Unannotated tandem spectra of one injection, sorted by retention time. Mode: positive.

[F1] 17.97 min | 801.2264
293.1650  8
425.2509  9
461.5490  8
469.9379  17
475.2359  12
523.2581  15
544.4553  8
593.3699  9
602.8208  9
607.2134  10
616.5221  16
627.0722  11
645.0428  18
653.3719  8
671.4678  29
687.5034  15
701.7137  21
712.6910  15
713.6832  8
715.8798  35
716.9786  12
727.4655  15
728.3212  10
738.8571  26
739.7306  31
741.7052  25
743.5515  36
744.4388  9
754.5535  10
757.5915  17
765.5205  32
766.4154  10
782.6620  67
783.7289  100
784.5556  13
794.9153  11

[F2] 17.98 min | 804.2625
147.0653  4
149.0448  18
207.0329  3
221.0842  7
223.0638  17
225.0429  13
239.0932  2
251.0948  7
266.9993  13
281.0510  39
285.0095  26
299.0616  29
326.9652  2
341.0175  51
344.9761  3
355.0697  100
359.0283  32
371.0995  7
415.0366  13
429.0886  13

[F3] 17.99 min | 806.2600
149.0446  31
168.0358  7
223.0636  25
225.0435  12
251.0950  11
251.8408  8
266.9973  12
268.9940  7
281.0515  50
282.0519  16
283.0493  24
285.0103  35
286.0090  14
287.0070  14
292.9385  7
299.0619  39
300.0620  12
301.0584  19
341.0172  52
342.0154  24
343.0151  32
344.8712  7
355.0699  100
356.0700  64
357.0674  86
359.0282  44
360.0291  16
361.0254  36
395.2856  9
415.0393  16
417.0365  14
429.0904  12
431.0870  15
613.5101  7
657.1694  7
767.5342  8

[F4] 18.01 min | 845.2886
255.2009  40
312.6732  27
371.3235  26
408.2556  21
530.7311  24
672.6277  37
675.0696  25
686.7843  39
704.3485  20
708.8798  24
709.9120  30
715.2654  28
720.4012  70
725.7226  22
729.2410  38
743.6955  31
744.9002  27
751.3174  28
757.3081  26
759.8126  90
760.5056  80
763.5683  28
768.1824  51
771.5424  66
783.1951  31
784.8674  38
785.8324  76
787.3693  47
789.6456  20
799.5999  30
801.4219  29
809.8118  27
826.8118  100
827.6316  59
828.3763  27
829.0379  20

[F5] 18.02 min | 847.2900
241.0845  14
277.2716  13
283.2141  17
321.1271  15
473.3408  17
488.3936  12
531.3376  18
564.7121  19
584.1152  11
587.3641  17
645.5043  19
654.4470  11
659.5243  25
665.3307  13
672.5934  13
675.4803  21
685.0845  16
697.5461  16
707.6171  13
711.0145  28
715.4656  20
762.0992  100
763.0272  25
765.1000  13
773.1805  27
784.3243  46
785.7805  28
786.6693  27
787.7369  25
788.6141  30
803.6693  12
810.0952  20
818.0313  28
828.8543  95
829.5818  67
830.4579  44

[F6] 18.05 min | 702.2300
149.0450  10
207.0328  7
223.0638  35
224.0634  8
225.0474  13
226.0397  5
227.0399  5
266.9995  19
267.9992  5
268.9955  10
281.0509  38
282.0525  16
283.0485  22
285.0096  32
286.0089  8
287.0074  23
299.0607  23
300.0624  10
301.0597  15
341.0177  29
342.0189  13
343.0160  29
355.0698  87
356.0703  52
357.0673  100
359.0298  14
360.0301  12
361.0260  21
371.0964  7
373.0974  6
429.0898  5
431.0858  11
501.0126  3
533.4014  4
624.4770  4
644.6138  3

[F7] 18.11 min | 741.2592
227.0543  15
309.1164  26
371.1084  13
382.0782  9
415.9427  10
467.2389  12
495.3083  11
519.8982  15
535.1519  15
541.4626  9
549.1795  9
585.1061  18
599.2976  16
600.5510  9
605.0801  39
611.3524  16
625.3029  23
626.9415  9
636.8434  10
652.4565  17
653.5023  9
655.8641  39
656.8377  42
659.3592  14
674.8906  11
678.2559  14
679.4064  14
680.6838  12
681.4990  26
682.9147  19
695.5191  9
697.3712  22
704.8964  12
722.5707  25
723.4112  100
724.4054  33

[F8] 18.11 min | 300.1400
106.0769  11
109.0378  8
112.0265  3
128.0544  3
137.1557  10
153.0074  2
166.0189  9
167.9893  3
170.0927  17
179.0882  8
190.0985  8
216.1512  12
224.1435  4
225.0101  12
226.1680  5
238.1948  5
239.2181  4
250.1148  3
254.0547  25
265.0385  12
282.2128  29
283.1613  100
284.2512  5

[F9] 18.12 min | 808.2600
95.0715  16
133.0225  16
171.7973  20
184.0734  100
223.0983  20
262.2567  15
301.0538  16
318.0088  16
330.9417  17
343.0142  21
357.0681  26
358.0684  22
360.0409  18
550.3644  20
557.7106  17
566.9321  18
738.9147  15
769.2638  16
789.4657  29

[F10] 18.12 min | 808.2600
183.9724  5
281.0490  10
282.0759  12
283.1227  12
343.0364  7
355.0746  5
357.0701  8
371.1666  6
373.0979  9
375.0820  5
430.1947  7
431.0887  25
432.1013  12
433.0251  8
445.1966  5
447.0525  13
503.1234  7
504.0832  11
505.1131  40
506.0677  28
507.0300  32
521.1626  5
523.0861  6
672.0668  7
692.5308  5
723.4665  17
743.7720  9
744.9911  100
747.6288  9
748.4396  8
749.5042  8
771.6429  6
773.5745  5
789.5400  20
790.5464  22
791.5089  15

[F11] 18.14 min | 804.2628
123.0643  4
123.9938  5
147.0654  7
149.0444  16
192.7845  6
206.9159  6
207.0338  7
221.0845  6
223.0647  9
266.9984  12
281.0513  50
285.0093  28
299.0623  26
341.0168  51
355.0703  100
357.1516  7
359.0284  36
371.1612  8
385.1751  6
415.0320  14
429.0883  18
535.1475  5
630.4111  5
634.4961  8
788.5595  6

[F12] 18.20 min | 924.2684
223.2261  3
267.0049  5
281.0691  7
285.0839  4
295.2213  4
297.1980  2
324.9603  2
340.9374  18
355.0197  53
359.0318  3
369.1597  3
371.0980  21
429.0241  100
445.0806  18
503.0406  8
519.1585  6
577.2210  3
639.0461  3
650.3722  5
651.2349  5
741.2680  5
839.1630  12
861.6141  5
863.3462  4
864.3496  4
873.1426  6
878.7509  3
886.4018  2
887.3614  6
889.0177  85
901.7740  2
905.9365  6
906.7925  11
907.7154  3

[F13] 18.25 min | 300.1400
80.0063  3
111.0446  2
123.0980  3
128.8611  2
138.0940  2
152.1102  7
167.1173  7
167.9988  6
171.8885  5
226.0322  3
237.2753  3
239.9412  23
242.1488  4
242.9819  6
254.3044  8
258.2590  9
270.1296  4
271.9003  18
283.2533  100
284.0639  7

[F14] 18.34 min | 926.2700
266.8814  4
268.9460  4
281.0103  5
341.1704  8
342.9556  4
355.0665  32
355.9061  16
357.0162  12
370.9705  10
372.2113  5
373.0178  12
429.0295  30
430.0082  24
430.9559  30
445.1346  9
446.1089  7
447.0651  10
637.9802  4
652.9640  4
725.6941  4
780.6009  4
790.0086  6
809.7892  4
837.6181  4
841.1151  28
841.9877  5
848.7183  5
862.9062  6
863.9108  6
865.5886  6
866.4739  5
867.8558  4
868.8047  6
890.9342  100
907.7614  13
908.7457  12

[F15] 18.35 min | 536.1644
147.0657  14
149.0449  47
167.0556  6
221.0845  14
223.0638  11
225.0431  3
239.0951  4
281.0512  100
299.0618  65
326.9659  13
341.0178  16
344.9766  16
355.0704  3
359.0288  11
415.0370  54
503.1076  4

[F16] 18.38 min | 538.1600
147.0657  22
148.0645  3
149.0449  75
150.0439  9
151.0416  21
167.0556  10
221.0845  15
222.0850  5
223.0661  13
224.0639  4
225.0588  7
239.0951  4
241.0922  3
281.0514  85
282.0518  40
283.0487  100
299.0617  55
300.0624  26
301.0594  66
326.9653  7
327.9662  5
328.9634  17
341.0177  8
342.0182  6
343.0157  21
344.9762  7
345.9767  6
346.9742  20
357.0677  3
359.0288  6
360.0296  3
361.0264  15
415.0366  13
416.0374  16
417.0350  97
505.1064  7

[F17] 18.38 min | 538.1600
280.9785  13
281.9885  8
282.9835  16
299.0202  3
300.9888  4
504.3227  11
505.0393  50
519.5395  3
520.3533  25
521.0494  100

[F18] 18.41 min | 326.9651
83.0833  18
109.0614  28
113.0750  29
123.0777  29
133.0472  52
137.0586  18
151.0936  43
155.1299  15
164.9869  49
169.0688  14
177.8139  30
181.0813  13
183.0007  24
194.1311  16
195.0743  31
196.1208  15
197.0988  28
203.0609  14
207.1616  12
223.0915  17
241.8538  25
248.2474  25
250.9522  56
253.1711  56
265.3243  34
267.0705  46
268.0950  12
280.7820  14
283.0965  17
285.0204  59
291.2427  19
295.1081  41
299.8411  19
308.1778  82
309.1761  100
315.0863  14

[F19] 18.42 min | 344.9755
99.0311  3
123.0543  21
124.1313  2
125.1152  13
127.0382  3
136.9565  32
145.0690  3
149.1576  4
170.1027  4
181.0224  7
183.0652  7
196.8270  9
199.2277  4
201.0917  5
211.0558  9
213.2025  4
221.0616  5
249.1158  4
259.9880  6
263.0299  100
271.1593  83
282.0798  15
284.2066  36
285.2370  13
287.1598  21
301.2017  5
304.1731  34
310.2873  6
313.7028  10
317.8365  12
327.1070  91
328.2413  7
330.0403  3
335.2366  4

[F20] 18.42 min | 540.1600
147.0655  16
148.0652  5
149.0449  57
149.0624  13
150.0439  13
151.0417  41
167.0555  6
221.0838  11
223.0800  11
225.0610  11
281.0513  29
282.0515  25
283.0484  100
284.0491  30
285.0452  42
299.0612  20
300.0621  18
301.0591  67
302.0593  25
303.0569  29
328.9632  10
329.9629  6
330.9614  9
343.0146  13
344.0161  8
345.0121  11
346.9744  14
347.9730  6
348.9716  11
361.0255  11
362.0259  7
363.0233  8
417.0352  25
418.0355  26
419.0329  79
507.1051  9

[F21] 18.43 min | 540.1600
280.9955  3
282.0090  3
283.0153  11
284.0027  5
284.9897  6
301.0037  3
505.9422  6
507.0240  48
522.1705  15
523.0603  100

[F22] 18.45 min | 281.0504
72.9809  7
104.9605  9
121.0721  2
123.1193  48
132.9950  4
149.9790  9
151.1823  48
164.0197  11
167.0443  13
169.0751  16
171.0589  10
173.1882  10
180.9698  2
185.1201  9
198.7637  5
206.1895  45
206.9767  100
221.1469  21
225.1790  5
229.1490  12
235.0910  27
239.1633  29
245.2466  32
246.2408  10
253.2076  8
263.2106  83
264.0205  37
265.0739  10
265.9889  9
266.9881  18

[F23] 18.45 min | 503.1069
147.0656  32
149.0448  100
167.0554  12
221.0844  26
239.0953  8
281.0511  94
299.0616  61
326.9656  31
341.0175  24
344.9764  41
359.0287  16
399.0049  3
415.0368  57

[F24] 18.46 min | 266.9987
128.1195  60
133.1550  51
139.1782  55
145.1039  100
198.2536  54

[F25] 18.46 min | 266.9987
83.0152  9
109.0195  5
111.0796  8
122.9579  20
138.8683  12
139.8989  18
145.0359  5
159.1831  5
161.0022  3
169.2156  7
176.0859  9
177.1803  9
179.1743  3
188.2383  10
193.2048  4
195.2009  6
198.1189  8
203.1694  28
205.1628  10
207.2470  10
209.1209  34
211.2697  14
221.1195  20
223.2356  4
231.2895  14
232.0701  9
239.1580  4
240.8878  14
249.0436  100
250.1387  12
258.9794  10
260.0175  7

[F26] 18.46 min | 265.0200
59.0617  5
97.1129  7
98.9254  7
113.9100  2
122.8300  20
124.9197  12
127.1421  24
137.0501  14
139.1816  29
149.0167  15
163.1183  12
167.1140  5
168.9058  8
177.0493  36
189.0250  16
192.8707  6
203.0634  5
205.0436  20
206.1727  76
207.0712  13
208.9645  3
216.9380  3
218.0210  3
219.1794  48
222.9492  14
224.2023  13
229.2376  49
233.0522  11
235.1914  7
247.0798  100
248.1039  21
254.9165  37

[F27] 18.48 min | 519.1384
147.0655  17
149.0447  58
167.0560  4
207.0313  3
221.0841  15
223.0647  6
225.0437  5
239.0938  4
250.9562  2
281.0511  100
299.0615  60
326.9660  19
341.0175  15
344.9758  20
357.1530  2
359.0275  6
415.0369  24
441.4789  2
505.9947  2

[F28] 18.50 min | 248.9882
81.0094  20
85.1094  6
113.0099  5
122.9826  9
123.9873  22
125.0147  45
131.9571  15
137.1164  69
139.1841  13
151.1251  15
159.9240  5
161.0155  10
165.0441  24
175.2221  31
176.1613  50
187.0533  10
189.1195  59
198.1956  18
203.1364  80
206.8865  43
208.0516  23
217.0100  29
221.0843  8
221.9370  23
226.1252  14
231.0983  54
232.1590  4
238.8462  100

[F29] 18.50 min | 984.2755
267.9901  13
281.0891  30
281.9954  34
285.0772  13
341.0386  30
342.0739  19
343.9506  12
355.0586  70
356.0682  52
359.0695  12
371.0662  29
372.0936  15
401.9820  11
429.0429  94
430.1210  74
446.1467  16
474.8192  11
489.0325  19
490.0675  25
503.1363  59
503.9992  100
563.2495  12
578.9871  13
638.1362  18
711.0974  53
712.0945  85
728.0768  58
753.0125  23
853.3041  10
881.7851  15
900.2391  37
906.7833  18
934.0670  19
948.1087  20
949.1195  20
950.1384  67

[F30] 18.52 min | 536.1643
147.0657  16
149.0449  49
167.0555  6
221.0845  14
223.0638  11
225.0432  3
239.0950  4
281.0513  100
299.0618  68
326.9660  12
341.0178  17
344.9765  16
355.0699  3
359.0287  11
415.0370  54
503.1078  4

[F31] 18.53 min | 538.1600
147.0657  25
148.0649  3
149.0449  76
150.0443  9
151.0415  21
167.0559  8
169.0527  3
221.0843  14
222.0861  4
223.0662  13
224.0662  3
225.0596  7
239.0933  4
281.0512  90
282.0515  39
283.0484  100
299.0617  57
300.0624  23
301.0591  67
326.9655  7
327.9671  3
328.9641  17
341.0179  10
342.0187  6
343.0150  21
344.9764  8
345.9778  8
346.9741  22
357.0678  4
359.0276  3
360.0294  4
361.0265  12
415.0366  12
416.0375  14
417.0349  89
505.1073  9

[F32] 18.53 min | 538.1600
281.0811  9
282.0955  4
283.0749  12
299.0106  2
301.1217  3
503.9071  2
505.0802  44
519.6255  2
521.0724  100

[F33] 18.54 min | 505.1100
147.0656  29
148.0651  2
149.0448  100
150.0438  13
151.0416  32
167.0556  13
221.0840  20
222.0845  5
223.0811  10
225.0461  2
239.0946  6
257.9809  2
281.0511  52
282.0511  18
283.0482  57
299.0617  32
300.0625  13
301.0592  39
326.9651  10
327.9671  5
328.9636  23
341.0177  6
342.0209  5
343.0154  16
344.9760  13
345.9753  9
346.9742  31
359.0271  3
360.0290  4
361.0264  13
400.9933  3
415.0354  10
416.0386  7
417.0350  60

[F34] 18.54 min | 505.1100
220.9671  16
222.0175  5
222.9696  11
280.9623  69
281.9616  40
282.9668  100
298.8803  13
300.0835  9
301.0579  15
340.9965  7
341.9355  2
342.9493  21
360.8990  3
415.0345  8
415.9601  9
416.9433  68
445.2073  2
487.3909  2
496.8725  4

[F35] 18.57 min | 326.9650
71.0329  5
99.0310  8
111.1126  11
127.0924  5
133.0679  43
136.0191  15
136.9897  56
151.0172  22
155.0453  18
164.0207  9
164.9473  8
177.0714  19
178.9720  25
195.9801  6
212.9792  6
215.1099  8
225.2356  13
231.2028  5
232.2776  20
247.1825  12
250.9921  100
253.1951  14
257.0484  20
261.1934  14
263.1273  28
264.1463  13
265.0761  42
267.3210  17
271.3169  18
279.1734  22
282.2691  31
283.2758  6
290.1174  7
299.1693  62
308.3441  51
309.2643  59

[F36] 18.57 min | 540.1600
147.0653  13
149.0448  55
149.0625  12
150.0441  13
151.0414  42
167.0548  6
221.0836  10
223.0794  13
225.0602  9
281.0509  28
282.0514  26
283.0482  100
284.0478  35
285.0455  43
299.0612  15
300.0627  19
301.0590  68
302.0594  23
303.0562  29
328.9633  12
329.9638  6
330.9597  9
343.0147  11
344.0148  6
345.0137  12
345.9762  4
346.9735  10
347.9727  4
348.9723  14
361.0254  11
362.0234  7
363.0226  9
417.0346  31
418.0355  20
419.0326  76
507.1060  5

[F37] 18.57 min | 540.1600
281.0466  3
281.9971  2
283.0014  11
284.0005  5
285.0315  4
301.0262  3
506.2823  5
507.0915  43
523.0052  100

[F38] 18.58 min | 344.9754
114.0145  19
121.1078  11
124.9607  8
127.0799  55
134.1078  12
137.0530  30
171.0861  5
171.9831  8
197.1558  100
199.1803  13
202.1698  31
207.1596  9
209.0296  17
213.1251  11
234.1976  19
239.0858  22
246.1010  14
255.1874  25
260.1161  43
261.2651  47
262.9226  51
271.0398  31
283.2975  17
284.8268  16
299.2353  7
302.9709  15
313.0826  42
327.1180  89
328.0289  31

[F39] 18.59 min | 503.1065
147.0656  32
149.0448  100
167.0554  12
221.0843  27
239.0953  8
281.0511  91
299.0615  61
326.9658  31
341.0176  25
344.9763  38
359.0285  16
399.0051  3
415.0367  59

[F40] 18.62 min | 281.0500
81.0035  2
97.0351  4
105.0067  7
123.0996  7
124.9401  2
137.0300  3
147.1149  3
148.8810  5
150.0583  6
151.1501  27
160.9407  3
163.1164  2
164.1790  3
165.1672  3
169.2172  5
180.1891  3
192.1063  6
203.1163  8
205.1352  15
206.1704  36
207.0727  74
209.1650  3
219.0822  4
221.1729  25
235.1140  10
239.0699  9
245.2960  20
249.2587  4
262.2706  3
263.2365  100
264.1253  13
266.9744  2
271.0941  3

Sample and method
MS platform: LTQ Velos ETD
Sample: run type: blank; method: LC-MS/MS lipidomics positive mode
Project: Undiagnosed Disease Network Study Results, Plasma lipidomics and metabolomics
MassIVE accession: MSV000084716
